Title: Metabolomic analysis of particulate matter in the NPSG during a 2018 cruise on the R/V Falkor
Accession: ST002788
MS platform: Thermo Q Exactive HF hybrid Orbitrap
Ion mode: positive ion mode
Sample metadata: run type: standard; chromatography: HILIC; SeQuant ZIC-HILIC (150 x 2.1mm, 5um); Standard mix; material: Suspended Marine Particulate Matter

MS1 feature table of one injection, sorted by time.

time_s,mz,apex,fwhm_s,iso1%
700,325.113,8.2e4,36,-
700,318.112,7.9e4,239,-
700,456.959,7.3e4,130,-
700,499.952,7.2e4,133,-
700,150.091,5.7e4,15,-
700,209.117,5.2e4,47,-
700,119.036,4.7e4,31,-
700,135.117,4.4e4,14,-
700,149.096,4.1e4,17,-
701,313.143,4.2e4,12,-
701,172.116,4.1e4,17,-
702,122.689,6.8e4,16,-
702,158.154,5.0e4,71,-
702,364.233,4.4e4,38,-
703,232.984,9.4e4,123,-
703,85.029,6.4e4,41,-
703,145.050,5.3e4,13,-
703,396.005,4.5e4,23,-
703,97.040,4.5e4,31,-
704,372.190,2.9e5,13,-
704,406.119,2.5e5,13,27
704,183.036,1.1e5,60,-
704,238.988,1.0e5,12,-
704,162.076,9.8e4,11,-
704,354.978,8.8e4,140,-
704,378.212,7.0e4,131,-
704,365.105,6.0e4,23,-
704,241.155,5.0e4,121,-
704,330.965,4.3e4,14,-
705,418.160,1.6e5,11,-
705,365.093,7.0e4,20,-
705,174.113,4.6e4,13,-
705,171.959,4.4e4,17,-
705,195.974,4.3e4,67,-
705,496.918,4.2e4,14,-
705,552.089,4.2e4,5,-
706,95.546,1.3e5,22,-
706,144.066,4.8e4,6,-
708,139.087,4.6e4,14,-
708,145.934,4.2e4,10,-
